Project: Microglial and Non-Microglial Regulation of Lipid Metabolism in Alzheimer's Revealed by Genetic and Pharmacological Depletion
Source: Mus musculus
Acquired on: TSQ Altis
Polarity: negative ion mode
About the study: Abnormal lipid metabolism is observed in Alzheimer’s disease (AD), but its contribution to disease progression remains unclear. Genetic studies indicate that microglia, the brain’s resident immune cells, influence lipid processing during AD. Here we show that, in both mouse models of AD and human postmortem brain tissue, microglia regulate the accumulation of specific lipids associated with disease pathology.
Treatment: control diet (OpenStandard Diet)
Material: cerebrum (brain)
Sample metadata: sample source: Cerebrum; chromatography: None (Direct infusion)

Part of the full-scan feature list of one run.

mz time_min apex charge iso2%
927.3 0.40 2.6e4 - -
930.5 0.40 2.6e4 - -
553.4 0.40 2.6e4 - -
667.6 0.40 2.4e4 - -
926.7 0.40 2.4e4 - -
994.0 0.40 2.3e4 - -
532.3 0.40 2.3e4 - -
903.5 0.40 2.1e4 - -
624.5 0.40 2.1e4 - -
780.7 0.42 6.7e4 - -
595.3 0.42 4.0e4 - -
893.3 0.42 3.7e4 - -
591.1 0.42 3.6e4 - -
592.1 0.42 3.4e4 - -
814.5 0.42 2.9e4 - -
936.4 0.42 2.9e4 - -
873.0 0.42 2.8e4 - -
945.5 0.42 2.8e4 - -
869.8 0.42 2.7e4 - -
898.6 0.42 2.6e4 1 -
956.7 0.42 2.3e4 - -
704.1 0.42 1.9e4 - -
635.6 0.42 1.5e4 - -
786.8 0.43 5.7e4 1 -
929.0 0.43 3.7e4 - -
719.9 0.43 3.6e4 - -
944.8 0.43 2.9e4 - -
681.5 0.43 2.9e4 - -
828.3 0.43 2.5e4 - -
998.4 0.43 2.4e4 - -
822.2 0.43 2.2e4 - -
740.0 0.43 2.1e4 - -
671.9 0.43 1.9e4 - -
505.7 0.43 1.6e4 - -
916.4 0.45 3.6e4 - -
971.8 0.45 2.8e4 - -
946.9 0.45 2.7e4 - -
618.4 0.45 2.6e4 - -
976.8 0.45 2.1e4 - -
970.5 0.45 2.0e4 - -
736.1 0.45 1.8e4 - -
971.3 0.47 4.1e4 - -
978.4 0.47 4.0e4 - -
593.2 0.47 3.8e4 - -
880.9 0.47 3.7e4 - -
942.8 0.47 3.1e4 - -
933.1 0.47 2.9e4 - -
922.7 0.47 2.7e4 - -
999.1 0.47 2.5e4 - -
627.2 0.47 2.4e4 - -
516.3 0.47 2.4e4 - -
819.8 0.47 2.0e4 - -
620.6 0.48 3.6e4 - -
977.5 0.48 3.3e4 - -
875.5 0.48 3.3e4 - -
940.9 0.48 2.9e4 - -
879.4 0.48 2.9e4 - -
982.1 0.48 2.8e4 - -
997.0 0.48 2.6e4 - -
961.3 0.48 2.6e4 - -
626.5 0.48 2.4e4 - -
872.0 0.48 2.3e4 - -
568.0 0.48 1.4e4 - -
909.6 0.50 3.2e4 1 -
640.8 0.50 2.8e4 - -
646.1 0.50 2.8e4 - -
626.3 0.50 2.7e4 - -
622.6 0.50 2.6e4 - -
989.7 0.50 2.6e4 - -
896.5 0.50 2.4e4 - -
994.5 0.50 2.4e4 - -
937.4 0.50 2.1e4 - -
911.2 0.52 3.8e4 - -
769.7 0.52 3.7e4 - -
894.5 0.52 3.7e4 1 -
846.4 0.52 3.5e4 - -
979.3 0.52 3.4e4 - -
831.9 0.52 3.1e4 - -
816.0 0.52 3.0e4 - -
968.1 0.52 2.7e4 - -
892.0 0.52 2.6e4 - -
918.0 0.52 2.5e4 - -
996.0 0.52 2.4e4 - -
533.6 0.52 1.7e4 - -
798.3 0.53 6.6e4 - -
738.0 0.53 4.7e4 - -
761.4 0.53 4.0e4 - -
867.9 0.53 3.5e4 - -
621.6 0.53 3.1e4 - -
599.5 0.53 2.7e4 - -
671.0 0.53 2.6e4 - -
865.0 0.53 2.5e4 - -
554.0 0.53 1.9e4 - -
756.4 0.55 5.2e4 - -
961.7 0.55 5.0e4 - -
821.8 0.55 4.1e4 - -
858.1 0.55 3.9e4 - -
998.8 0.55 3.7e4 - -
823.8 0.55 3.4e4 - -
965.4 0.55 2.9e4 - -
901.5 0.55 2.9e4 - -
923.4 0.57 4.0e4 1 -
919.8 0.57 3.8e4 - -
959.5 0.57 3.4e4 - -
549.5 0.57 3.4e4 - -
853.3 0.57 3.4e4 - -
925.4 0.57 3.3e4 - -
936.8 0.57 2.9e4 - -
982.5 0.57 2.9e4 - -
801.4 0.57 2.6e4 - -
638.2 0.57 2.6e4 - -
570.2 0.57 2.5e4 - -
942.3 0.57 2.1e4 - -
663.9 0.57 1.7e4 - -
512.5 0.57 1.3e4 - -
800.9 0.58 4.5e4 - -
856.5 0.58 3.9e4 - -
851.5 0.58 3.9e4 - -
874.6 0.58 3.7e4 - -
939.5 0.58 3.5e4 - -
994.9 0.58 3.4e4 - -
892.4 0.58 3.2e4 - -
508.3 0.58 3.0e4 - -
881.9 0.58 2.9e4 - -
715.6 0.58 2.9e4 - -
659.8 0.58 2.4e4 - -
608.4 0.58 2.3e4 - -
784.2 0.60 5.2e4 - -
997.5 0.60 3.8e4 - -
931.3 0.60 3.6e4 - -
761.8 0.60 3.4e4 - -
868.5 0.60 3.3e4 - -
631.3 0.60 3.3e4 - -
855.6 0.60 2.7e4 - -
902.2 0.60 2.7e4 - -
936.4 0.60 2.7e4 - -
996.4 0.60 2.2e4 - -
543.8 0.60 2.2e4 - -
979.5 0.62 4.9e4 - -
703.5 0.62 3.9e4 - -
616.4 0.62 3.5e4 - -
554.3 0.62 3.3e4 - -
895.5 0.62 3.1e4 - -
829.6 0.62 2.8e4 - -
977.9 0.62 2.5e4 1 -
960.3 0.62 2.5e4 - -
693.7 0.64 5.3e4 - -
997.0 0.64 4.2e4 - -
859.6 0.64 3.9e4 - -
869.1 0.64 3.6e4 - -
953.5 0.64 3.1e4 - -
901.3 0.64 2.9e4 - -
873.7 0.64 2.3e4 - -
634.6 0.64 1.8e4 - -
631.8 0.64 1.7e4 - -
542.3 0.65 4.3e4 - -
843.5 0.65 4.3e4 - -
736.4 0.65 4.0e4 - -
912.7 0.65 3.3e4 - -
923.7 0.65 2.9e4 - -
599.1 0.65 2.9e4 - -
971.4 0.65 2.7e4 - -
681.9 0.65 2.2e4 - -
817.4 0.67 5.8e4 - -
915.4 0.67 4.2e4 - -
595.3 0.67 4.0e4 - -
876.1 0.67 3.6e4 1 -
930.8 0.67 3.6e4 - -
709.7 0.67 3.6e4 - -
672.6 0.67 3.5e4 - -
717.3 0.67 3.2e4 - -
987.8 0.67 3.1e4 - -
959.0 0.67 3.1e4 1 -
957.5 0.67 3.0e4 - -
705.9 0.67 3.0e4 - -
936.0 0.67 3.0e4 - -
929.9 0.67 2.8e4 - -
577.9 0.67 2.3e4 - -
609.1 0.67 1.8e4 - -
907.9 0.69 5.0e4 - -
918.5 0.69 4.7e4 - -
782.8 0.69 4.6e4 - -
831.5 0.69 3.4e4 - -
618.6 0.69 3.0e4 - -
930.4 0.69 2.2e4 - -
652.0 0.69 8.7e3 - -
643.4 0.70 3.8e4 - -
964.5 0.70 3.6e4 - -
961.2 0.70 3.5e4 - -
945.1 0.70 3.4e4 - -
950.3 0.70 3.3e4 - -
628.9 0.70 2.4e4 - -
640.0 0.70 1.9e4 - -
892.6 0.72 5.7e4 - -
694.5 0.72 5.1e4 - -
741.7 0.72 4.3e4 - -
898.7 0.72 4.1e4 1 -
894.8 0.72 4.1e4 - -
572.4 0.72 3.4e4 - -
575.2 0.72 3.3e4 - -
990.5 0.72 2.6e4 - -
998.3 0.72 2.6e4 - -
654.1 0.72 2.5e4 - -
968.0 0.72 2.1e4 - -
692.9 0.72 1.9e4 - -
925.8 0.74 5.2e4 1 -
782.5 0.74 4.9e4 - -
932.5 0.74 4.1e4 - -
896.2 0.74 3.8e4 - -
717.8 0.74 3.7e4 - -
660.5 0.74 3.3e4 - -
913.0 0.74 3.2e4 - -
918.1 0.74 3.0e4 - -
982.0 0.74 2.7e4 - -
973.5 0.75 4.6e4 - -
948.5 0.75 4.0e4 - -
947.3 0.75 3.3e4 - -
582.0 0.75 2.9e4 - -
955.5 0.77 4.5e4 - -
603.7 0.77 3.9e4 - -
852.0 0.77 3.7e4 - -
941.4 0.77 3.6e4 - -
916.8 0.77 3.6e4 - -
993.9 0.77 2.6e4 - -
622.2 0.77 2.6e4 - -
992.2 0.77 2.6e4 - -
864.6 0.79 7.6e4 - -
830.2 0.79 3.6e4 1 -
954.6 0.79 3.2e4 - -
983.4 0.79 3.1e4 - -
998.0 0.79 2.8e4 - -
932.9 0.79 2.8e4 - -
923.0 0.79 2.7e4 - -
703.1 0.80 5.5e4 - -
972.6 0.80 4.2e4 - -
859.9 0.80 3.7e4 - -
502.3 0.80 3.5e4 - -
636.4 0.80 2.5e4 - -
871.6 0.82 3.8e4 - -
975.2 0.82 3.6e4 - -
957.3 0.82 3.5e4 - -
660.0 0.82 3.2e4 - -
918.9 0.82 3.1e4 - -
604.5 0.82 2.8e4 - -
676.1 0.82 2.1e4 - -
626.1 0.82 1.8e4 - -
843.2 0.84 4.2e4 - -
855.7 0.84 3.9e4 - -
965.8 0.85 3.4e4 - -
895.0 0.85 3.3e4 - -
903.2 0.85 2.7e4 - -
901.4 0.85 2.2e4 - -
982.5 0.87 5.4e4 - -
964.1 0.87 2.9e4 - -
798.1 0.87 2.5e4 - -
703.4 0.89 5.0e4 - -
760.8 0.89 4.4e4 - -
663.4 0.89 3.7e4 - -
562.9 0.89 3.4e4 - -
882.1 0.89 3.3e4 - -
649.1 0.89 2.6e4 - -
741.4 0.90 4.1e4 - -
995.3 0.90 3.4e4 - -
915.7 0.90 2.7e4 - -
874.2 0.90 1.9e4 - -
854.6 0.92 4.6e4 - -
843.6 0.92 3.9e4 - -
511.0 0.92 3.8e4 - -
533.3 0.92 3.7e4 - -
641.3 0.94 4.3e4 - -
